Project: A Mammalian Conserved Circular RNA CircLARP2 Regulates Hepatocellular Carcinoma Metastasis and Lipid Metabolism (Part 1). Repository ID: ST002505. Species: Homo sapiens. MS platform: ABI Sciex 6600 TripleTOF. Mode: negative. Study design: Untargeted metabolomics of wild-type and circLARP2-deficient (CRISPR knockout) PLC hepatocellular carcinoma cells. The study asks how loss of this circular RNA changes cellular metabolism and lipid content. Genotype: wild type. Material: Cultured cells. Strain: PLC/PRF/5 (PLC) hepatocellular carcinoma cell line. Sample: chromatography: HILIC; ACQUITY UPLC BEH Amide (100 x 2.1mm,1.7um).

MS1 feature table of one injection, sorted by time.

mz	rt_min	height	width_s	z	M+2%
307.082	6.58	1.3e3	6	-	-
126.055	6.58	1.2e3	3	-	-
187.474	6.58	1.2e3	4	-	-
387.087	6.58	1.1e3	3	-	-
194.014	6.58	1.0e3	5	-	-
444.121	6.59	2.3e3	5	-	-
366.107	6.59	1.3e3	7	-	-
321.128	6.62	2.1e3	8	1	-
418.181	6.63	8.2e3	5	1	-
323.095	6.63	4.4e3	4	-	-
436.105	6.63	1.8e3	5	-	-
383.113	6.63	1.4e3	4	-	-
354.042	6.63	1.2e3	3	-	-
687.153	6.63	1.2e3	4	1	-
337.063	6.64	8.7e3	4	-	-
359.045	6.64	6.0e3	5	1	-
263.070	6.64	5.2e3	8	-	-
324.095	6.64	4.4e3	5	1	-
211.084	6.64	4.4e3	5	-	-
425.081	6.64	3.2e3	3	-	-
281.026	6.64	2.5e3	4	-	-
299.097	6.64	2.3e3	4	-	-
528.079	6.64	2.0e3	3	-	-
719.097	6.64	1.5e3	3	-	-
191.020	6.64	1.4e3	10	-	-
566.038	6.64	1.3e3	3	-	-
472.239	6.64	1.3e3	8	-	-
581.331	6.64	1.2e3	3	-	-
458.187	6.64	1.1e3	4	-	-
167.047	6.64	1.0e3	3	-	-
247.038	6.65	4.6e3	9	1	-
331.050	6.65	4.6e3	4	1	-
353.033	6.65	2.6e3	5	-	-
396.069	6.65	1.7e3	4	-	-
380.062	6.65	1.6e3	6	-	-
709.402	6.65	1.6e3	7	1	-
227.066	6.65	1.1e3	3	-	-
427.145	6.65	1.1e3	4	-	-
382.072	6.65	1.0e3	6	-	-
375.189	6.66	4.4e3	5	1	-
